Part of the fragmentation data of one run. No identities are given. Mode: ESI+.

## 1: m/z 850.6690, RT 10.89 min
146.982 = 15; 188.012 = 4; 226.947 = 5; 306.908 = 5; 311.006 = 4; 574.476 = 5; 577.539 = 6; 595.476 = 6; 596.394 = 4; 596.457 = 5; 599.503 = 9; 600.328 = 4; 669.470 = 4; 778.548 = 5; 779.534 = 4; 782.583 = 7; 783.579 = 7; 784.407 = 4; 784.482 = 22; 785.484 = 11; 847.614 = 4; 850.679 = 100

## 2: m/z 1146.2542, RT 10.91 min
467.090 = 22; 468.104 = 17; 469.098 = 8; 507.095 = 19; 541.121 = 100; 542.111 = 41; 543.118 = 35; 544.115 = 14; 581.115 = 41; 582.121 = 23; 583.120 = 13; 615.143 = 32; 616.140 = 15; 617.134 = 15; 655.134 = 14; 656.114 = 7; 1077.163 = 8; 1077.272 = 37; 1078.263 = 35; 1079.265 = 36; 1080.277 = 23; 1081.248 = 13

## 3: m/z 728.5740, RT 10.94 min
184.066 = 19; 660.417 = 5; 660.584 = 100; 661.512 = 10; 661.583 = 48; 662.599 = 29; 663.616 = 6; 682.522 = 4; 685.435 = 9; 686.447 = 7

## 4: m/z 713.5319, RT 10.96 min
327.221 = 5; 645.539 = 100; 646.546 = 50; 647.508 = 4; 647.555 = 13

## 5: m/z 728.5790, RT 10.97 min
184.074 = 28; 657.600 = 7; 660.418 = 5; 660.497 = 14; 660.588 = 100; 661.587 = 49; 662.606 = 22; 663.619 = 8; 682.580 = 4; 685.394 = 10; 685.443 = 6; 686.450 = 9

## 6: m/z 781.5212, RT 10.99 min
146.983 = 32; 158.966 = 10; 184.073 = 100; 185.080 = 6; 185.993 = 4; 573.481 = 5; 595.471 = 15; 596.453 = 7; 599.498 = 8; 645.408 = 6; 645.541 = 73; 646.551 = 34; 647.549 = 10; 719.444 = 6; 720.478 = 5; 778.541 = 6; 779.531 = 5

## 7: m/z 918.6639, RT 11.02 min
104.987 = 7; 146.982 = 12; 158.966 = 30; 165.014 = 7; 226.899 = 6; 226.952 = 59; 228.954 = 7; 311.301 = 8; 719.438 = 6; 779.543 = 6; 782.481 = 7; 782.556 = 10; 783.589 = 6; 784.484 = 24; 785.525 = 8; 850.510 = 13; 850.558 = 16; 850.673 = 100; 851.587 = 16; 851.678 = 53; 852.664 = 12; 855.662 = 6

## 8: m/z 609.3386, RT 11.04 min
123.117 = 5; 135.002 = 14; 200.908 = 5; 200.950 = 8; 202.994 = 8; 252.273 = 4; 255.234 = 5; 256.208 = 4; 264.234 = 6; 264.265 = 16; 265.273 = 10; 270.978 = 6; 282.259 = 10; 282.283 = 10; 283.173 = 6; 283.262 = 80; 284.262 = 27; 311.275 = 8; 312.302 = 5; 336.926 = 5; 607.510 = 5; 609.338 = 100

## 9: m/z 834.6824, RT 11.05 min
132.986 = 5; 158.934 = 8; 158.964 = 20; 175.036 = 5; 184.057 = 8; 184.079 = 20; 226.883 = 10; 226.954 = 39; 231.000 = 7; 294.942 = 7; 342.881 = 6; 362.932 = 12; 430.923 = 13; 563.445 = 5; 630.574 = 14; 834.692 = 100

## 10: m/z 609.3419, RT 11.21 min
132.985 = 7; 135.002 = 13; 158.964 = 9; 175.041 = 8; 187.064 = 5; 200.942 = 15; 220.101 = 5; 226.957 = 16; 255.235 = 11; 265.244 = 5; 268.954 = 9; 270.972 = 8; 283.261 = 100; 284.231 = 8; 284.267 = 14; 300.159 = 5; 336.886 = 7; 341.358 = 5; 607.316 = 5; 607.476 = 6

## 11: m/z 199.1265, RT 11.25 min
97.082 = 5; 148.975 = 6; 154.050 = 4; 169.017 = 6; 169.055 = 7; 169.080 = 25; 170.083 = 9; 173.039 = 8; 174.041 = 4; 181.114 = 100; 182.115 = 11; 183.113 = 5

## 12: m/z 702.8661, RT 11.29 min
158.914 = 4; 158.962 = 43; 162.049 = 9; 184.071 = 4; 226.951 = 100; 228.961 = 8; 294.927 = 7; 362.922 = 13; 430.917 = 5; 496.963 = 4

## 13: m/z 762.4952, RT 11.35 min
120.946 = 15; 120.963 = 23; 131.091 = 8; 132.987 = 12; 164.008 = 60; 165.022 = 8; 184.073 = 100; 200.952 = 9; 216.923 = 12; 226.951 = 26; 314.231 = 8; 437.213 = 8; 599.465 = 14; 599.514 = 8; 600.514 = 10; 621.489 = 65; 622.482 = 27; 624.524 = 7; 719.457 = 18; 720.456 = 15; 759.471 = 9; 760.485 = 11

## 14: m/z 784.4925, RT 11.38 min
120.961 = 12; 146.980 = 28; 164.007 = 22; 167.976 = 11; 184.018 = 8; 184.073 = 100; 185.079 = 14; 185.988 = 11; 226.947 = 14; 349.210 = 14; 528.240 = 10; 577.516 = 11; 599.504 = 14; 624.506 = 9; 645.493 = 26; 646.488 = 12; 647.476 = 9; 647.506 = 9; 723.478 = 13; 743.436 = 9; 743.476 = 12; 782.513 = 10

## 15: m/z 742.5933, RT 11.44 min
158.969 = 6; 239.240 = 6; 266.994 = 6; 313.279 = 6; 575.501 = 5; 599.502 = 14; 670.604 = 36; 671.530 = 12; 671.611 = 68; 672.508 = 6; 672.557 = 9; 672.615 = 33; 673.612 = 8; 674.418 = 4; 674.500 = 14; 674.606 = 100; 675.499 = 9; 675.610 = 58; 676.579 = 21; 676.614 = 18; 677.623 = 5; 696.592 = 6

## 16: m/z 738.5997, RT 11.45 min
164.007 = 4; 670.457 = 5; 670.608 = 100; 671.616 = 46; 672.608 = 9; 674.603 = 13

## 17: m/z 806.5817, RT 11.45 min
146.982 = 9; 184.071 = 44; 185.074 = 4; 620.461 = 4; 670.610 = 100; 671.614 = 41; 672.624 = 10; 674.535 = 5; 674.607 = 14

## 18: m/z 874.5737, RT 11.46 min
146.982 = 10; 158.964 = 100; 159.971 = 6; 225.089 = 4; 226.953 = 99; 227.956 = 5; 620.479 = 6; 670.442 = 7; 670.543 = 8; 670.607 = 39; 671.620 = 21; 672.615 = 5; 674.551 = 4; 674.605 = 11; 743.449 = 4; 744.462 = 5; 745.445 = 5; 802.532 = 7; 803.489 = 5; 804.536 = 5; 808.457 = 11; 809.461 = 6

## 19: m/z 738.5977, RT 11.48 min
670.607 = 100; 671.611 = 54; 672.616 = 11; 674.605 = 10

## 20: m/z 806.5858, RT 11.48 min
146.982 = 15; 184.074 = 53; 619.467 = 7; 620.481 = 7; 621.470 = 5; 670.505 = 10; 670.606 = 100; 671.610 = 61; 672.592 = 10; 674.602 = 11

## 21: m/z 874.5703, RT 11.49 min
146.982 = 11; 147.988 = 4; 158.963 = 92; 226.951 = 100; 227.964 = 4; 619.500 = 4; 620.478 = 5; 621.529 = 4; 625.507 = 5; 670.609 = 38; 671.602 = 17; 674.595 = 5; 743.444 = 5; 745.491 = 5; 802.494 = 5; 803.518 = 4; 808.429 = 6; 808.499 = 8; 808.587 = 9; 810.492 = 8

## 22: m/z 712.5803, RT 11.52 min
644.596 = 100; 645.512 = 6; 645.596 = 42; 646.595 = 13

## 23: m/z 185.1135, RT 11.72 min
98.964 = 18; 102.956 = 7; 116.972 = 100; 117.978 = 14; 118.966 = 43; 119.972 = 9; 128.962 = 6; 130.971 = 7; 132.966 = 19; 133.975 = 8; 134.982 = 6; 148.960 = 66; 148.996 = 6; 150.955 = 19; 162.997 = 17; 171.092 = 7; 173.969 = 5; 183.126 = 6

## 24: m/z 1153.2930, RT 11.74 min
299.064 = 5; 300.063 = 6; 301.052 = 4; 355.067 = 18; 356.068 = 8; 357.066 = 8; 359.029 = 7; 361.024 = 4; 371.081 = 7; 372.103 = 9; 373.101 = 7; 375.064 = 4; 429.055 = 4; 429.090 = 5; 430.097 = 4; 431.089 = 7; 445.111 = 4; 447.124 = 8; 778.531 = 4; 1151.020 = 5; 1151.279 = 82; 1153.281 = 100

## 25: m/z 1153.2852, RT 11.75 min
167.056 = 4; 299.061 = 7; 301.058 = 6; 355.062 = 11; 356.067 = 7; 357.059 = 11; 358.068 = 4; 359.013 = 4; 359.066 = 4; 361.029 = 4; 371.099 = 5; 372.102 = 4; 373.093 = 10; 374.097 = 8; 375.090 = 4; 429.076 = 5; 430.085 = 8; 431.083 = 5; 445.119 = 4; 1151.063 = 5; 1151.283 = 79; 1153.283 = 100

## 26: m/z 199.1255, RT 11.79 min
123.039 = 8; 153.038 = 5; 154.045 = 6; 169.041 = 5; 169.081 = 19; 173.043 = 9; 181.114 = 100; 182.117 = 14; 183.109 = 6; 185.117 = 4

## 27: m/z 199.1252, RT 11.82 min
107.966 = 4; 109.088 = 4; 123.035 = 9; 133.988 = 6; 148.975 = 6; 151.077 = 4; 153.046 = 6; 155.040 = 4; 169.045 = 7; 169.079 = 23; 170.072 = 8; 170.090 = 9; 171.082 = 5; 181.114 = 100; 182.059 = 4; 182.115 = 13

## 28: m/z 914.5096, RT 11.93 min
146.981 = 60; 158.965 = 12; 164.988 = 10; 226.951 = 35; 294.931 = 9; 463.212 = 7; 573.490 = 8; 595.383 = 11; 595.466 = 51; 596.425 = 14; 596.473 = 18; 597.488 = 7; 719.364 = 12; 719.444 = 49; 720.410 = 18; 720.476 = 32; 778.452 = 20; 778.532 = 100; 779.543 = 48; 780.546 = 16; 782.560 = 9; 911.842 = 7

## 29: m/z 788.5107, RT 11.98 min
120.969 = 14; 146.979 = 7; 158.964 = 6; 164.001 = 26; 167.976 = 7; 176.066 = 6; 184.072 = 100; 226.953 = 18; 437.205 = 6; 463.217 = 7; 489.234 = 7; 623.514 = 6; 625.494 = 10; 645.483 = 28; 646.483 = 12; 647.507 = 24; 648.494 = 15; 743.453 = 12; 745.490 = 12; 784.481 = 7; 785.475 = 17; 786.485 = 14

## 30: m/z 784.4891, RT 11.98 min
120.965 = 11; 146.981 = 21; 164.009 = 9; 184.072 = 100; 185.073 = 10; 226.951 = 6; 577.515 = 7; 599.485 = 6; 645.474 = 6; 723.489 = 8; 782.579 = 6; 784.487 = 22

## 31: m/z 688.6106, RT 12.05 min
135.001 = 7; 135.977 = 5; 200.959 = 5; 226.936 = 6; 228.112 = 5; 252.938 = 5; 276.955 = 5; 539.999 = 10; 549.486 = 8; 685.347 = 6; 685.437 = 13; 685.487 = 6; 685.565 = 4; 685.627 = 9; 686.437 = 8; 686.582 = 7; 688.618 = 100

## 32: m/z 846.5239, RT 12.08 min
146.982 = 76; 164.989 = 8; 226.958 = 6; 465.241 = 5; 573.487 = 21; 574.498 = 10; 593.459 = 5; 595.469 = 52; 596.429 = 5; 596.472 = 28; 597.485 = 6; 599.514 = 6; 719.463 = 64; 720.459 = 16; 721.465 = 6; 776.516 = 6; 778.540 = 100; 779.543 = 38; 780.525 = 10; 781.494 = 5; 782.573 = 8; 784.497 = 7

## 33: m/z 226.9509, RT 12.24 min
132.082 = 5; 135.987 = 5; 162.991 = 100; 163.986 = 11; 164.992 = 56; 173.988 = 5; 212.134 = 5

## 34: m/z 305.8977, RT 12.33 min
172.863 = 24; 190.876 = 10; 192.857 = 7; 196.903 = 7; 198.906 = 8; 208.883 = 12; 215.901 = 27; 217.893 = 7; 218.890 = 11; 224.897 = 9; 225.902 = 15; 226.893 = 100; 227.892 = 16; 228.884 = 7; 235.912 = 12; 253.888 = 7; 254.886 = 12; 257.893 = 7; 258.882 = 13; 260.890 = 6; 281.894 = 8; 282.883 = 7

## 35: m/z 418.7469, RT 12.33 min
125.000 = 23; 163.015 = 52; 178.984 = 8; 181.024 = 20; 184.073 = 37; 214.938 = 6; 227.035 = 9; 239.037 = 8; 241.049 = 6; 256.004 = 6; 327.169 = 8; 331.144 = 7; 333.152 = 33; 335.167 = 40; 336.171 = 7; 347.194 = 8; 353.173 = 17; 355.191 = 8; 357.156 = 29; 358.156 = 12; 359.163 = 100; 360.169 = 27

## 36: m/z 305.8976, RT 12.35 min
168.006 = 9; 172.857 = 16; 178.871 = 8; 190.874 = 12; 208.876 = 8; 213.884 = 13; 214.891 = 8; 215.884 = 11; 215.896 = 14; 216.892 = 10; 218.870 = 9; 220.889 = 9; 222.864 = 17; 225.886 = 8; 226.893 = 100; 229.883 = 11; 231.892 = 9; 235.916 = 15; 236.861 = 8; 253.869 = 9; 254.889 = 29; 256.884 = 16

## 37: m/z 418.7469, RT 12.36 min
125.000 = 23; 163.014 = 52; 178.979 = 12; 181.024 = 15; 184.072 = 28; 187.007 = 8; 189.035 = 8; 213.017 = 9; 227.033 = 7; 241.052 = 7; 256.000 = 7; 331.139 = 11; 333.147 = 32; 334.154 = 8; 335.168 = 30; 336.164 = 9; 353.179 = 8; 355.186 = 9; 357.150 = 26; 358.166 = 15; 359.164 = 100; 360.167 = 28

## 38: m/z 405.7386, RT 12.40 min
125.000 = 14; 163.016 = 30; 181.027 = 12; 184.072 = 22; 213.956 = 12; 226.940 = 13; 255.066 = 13; 269.978 = 8; 281.101 = 9; 282.885 = 10; 307.139 = 7; 327.166 = 15; 331.137 = 21; 332.143 = 15; 333.086 = 7; 333.149 = 100; 334.151 = 26; 335.165 = 52; 336.175 = 16; 351.164 = 12; 353.180 = 17; 355.191 = 15

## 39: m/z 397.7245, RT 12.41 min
115.958 = 28; 131.975 = 17; 133.972 = 49; 151.984 = 17; 184.074 = 39; 211.942 = 18; 213.957 = 67; 226.907 = 13; 226.940 = 21; 231.965 = 20; 239.034 = 14; 244.947 = 25; 256.003 = 34; 274.016 = 18; 317.175 = 29; 333.152 = 20; 335.171 = 69; 337.195 = 38; 338.206 = 13; 357.152 = 29; 359.165 = 100; 360.168 = 13

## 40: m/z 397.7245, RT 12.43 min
113.963 = 18; 115.960 = 33; 131.976 = 18; 133.970 = 94; 151.981 = 54; 163.016 = 20; 184.072 = 65; 213.956 = 70; 226.943 = 30; 231.967 = 24; 244.947 = 25; 256.002 = 34; 269.979 = 18; 317.179 = 51; 331.216 = 18; 333.152 = 21; 335.172 = 93; 337.206 = 42; 357.157 = 26; 358.163 = 19; 359.166 = 100; 360.160 = 23

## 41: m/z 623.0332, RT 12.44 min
269.939 = 6; 287.947 = 8; 289.943 = 8; 290.925 = 6; 331.952 = 16; 351.962 = 11; 352.950 = 6; 353.955 = 7; 373.963 = 6; 393.970 = 25; 395.968 = 6; 413.975 = 14; 415.970 = 10; 455.987 = 24; 457.988 = 10; 475.991 = 30; 477.989 = 41; 478.982 = 6; 540.005 = 96; 541.012 = 12; 558.017 = 40; 623.032 = 100

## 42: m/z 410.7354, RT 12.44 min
95.086 = 10; 124.998 = 21; 163.017 = 35; 184.077 = 31; 213.956 = 25; 216.979 = 13; 269.980 = 11; 319.204 = 10; 335.168 = 11; 335.190 = 12; 337.205 = 22; 341.177 = 22; 343.193 = 100; 344.198 = 33; 353.172 = 13; 357.140 = 13; 359.167 = 17; 361.203 = 64; 362.209 = 12; 383.168 = 17; 385.184 = 25; 386.181 = 10

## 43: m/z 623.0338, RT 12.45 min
125.991 = 5; 269.942 = 5; 287.950 = 5; 289.942 = 8; 291.942 = 5; 329.958 = 5; 331.954 = 13; 351.959 = 10; 353.952 = 5; 373.963 = 4; 393.971 = 27; 413.975 = 14; 415.970 = 14; 455.989 = 21; 457.982 = 5; 475.993 = 26; 477.988 = 44; 478.988 = 6; 540.006 = 100; 541.009 = 12; 558.018 = 35; 623.031 = 96

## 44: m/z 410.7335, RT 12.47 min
163.015 = 30; 181.023 = 17; 184.072 = 14; 213.956 = 18; 216.977 = 15; 317.179 = 14; 331.209 = 11; 335.175 = 14; 336.175 = 9; 337.202 = 39; 341.177 = 32; 343.192 = 100; 344.198 = 20; 355.198 = 13; 356.198 = 11; 359.150 = 15; 360.175 = 13; 361.205 = 40; 362.184 = 9; 381.151 = 10; 383.164 = 18; 385.183 = 18

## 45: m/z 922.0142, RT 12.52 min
184.068 = 3; 204.036 = 4; 209.980 = 2; 250.859 = 3; 282.888 = 2; 301.137 = 14; 301.766 = 2; 302.142 = 5; 303.194 = 2; 319.151 = 2; 320.087 = 2; 334.809 = 3; 336.767 = 2; 336.799 = 2; 437.818 = 2; 514.171 = 2; 529.199 = 2; 677.941 = 5; 739.963 = 2; 789.994 = 3; 853.326 = 3; 922.014 = 100

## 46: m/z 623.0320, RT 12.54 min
289.941 = 8; 290.928 = 6; 291.939 = 5; 329.955 = 5; 331.951 = 13; 351.960 = 10; 353.950 = 6; 373.963 = 5; 393.971 = 25; 395.966 = 5; 413.977 = 14; 415.973 = 12; 455.988 = 21; 457.983 = 7; 475.993 = 25; 477.992 = 43; 478.984 = 6; 540.005 = 100; 541.011 = 11; 558.019 = 34; 559.018 = 5; 623.032 = 91

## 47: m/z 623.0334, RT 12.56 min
269.937 = 6; 287.950 = 5; 289.943 = 9; 290.928 = 5; 329.956 = 5; 331.953 = 15; 351.962 = 9; 353.956 = 5; 373.964 = 5; 393.969 = 25; 395.965 = 5; 413.977 = 16; 415.973 = 15; 455.986 = 21; 457.986 = 8; 475.994 = 27; 477.989 = 39; 478.986 = 5; 540.007 = 100; 541.008 = 13; 558.017 = 33; 623.030 = 92

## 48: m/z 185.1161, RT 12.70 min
97.969 = 56; 98.967 = 10; 100.930 = 11; 113.966 = 49; 114.955 = 9; 116.971 = 42; 118.925 = 11; 118.969 = 9; 125.959 = 10; 126.968 = 14; 130.962 = 12; 131.973 = 100; 132.976 = 18; 136.955 = 47; 139.126 = 9; 141.955 = 9; 147.976 = 9; 148.963 = 68; 149.974 = 12; 154.963 = 17; 159.970 = 12; 166.129 = 9

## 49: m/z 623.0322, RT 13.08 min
269.939 = 5; 289.944 = 8; 290.929 = 5; 291.939 = 5; 331.953 = 12; 351.960 = 9; 353.956 = 4; 373.966 = 5; 393.970 = 24; 395.969 = 5; 413.978 = 16; 415.974 = 15; 455.987 = 19; 457.982 = 6; 475.995 = 23; 477.990 = 40; 478.983 = 5; 540.007 = 100; 541.009 = 13; 558.018 = 33; 559.018 = 5; 623.031 = 84

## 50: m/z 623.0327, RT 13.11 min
269.937 = 5; 289.945 = 8; 311.948 = 4; 329.960 = 5; 331.955 = 12; 333.952 = 4; 351.959 = 9; 353.953 = 6; 373.963 = 4; 393.969 = 21; 395.964 = 5; 413.975 = 16; 415.971 = 14; 455.987 = 18; 457.980 = 7; 475.994 = 23; 477.991 = 39; 478.983 = 4; 540.005 = 100; 541.010 = 13; 558.017 = 33; 623.034 = 90

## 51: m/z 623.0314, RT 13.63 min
125.990 = 4; 269.932 = 5; 287.947 = 5; 289.944 = 8; 331.953 = 13; 333.949 = 5; 351.959 = 11; 353.957 = 6; 373.962 = 5; 393.970 = 24; 413.976 = 16; 415.972 = 15; 455.986 = 20; 457.982 = 6; 475.993 = 23; 477.988 = 41; 478.987 = 5; 540.005 = 100; 541.008 = 12; 558.017 = 37; 559.018 = 4; 623.032 = 95

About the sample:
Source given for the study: animalia
Acquired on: maXis
Preparation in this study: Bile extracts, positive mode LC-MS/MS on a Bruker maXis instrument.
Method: positive mode LC-MS/MS, maXis
Material: bile
Dataset: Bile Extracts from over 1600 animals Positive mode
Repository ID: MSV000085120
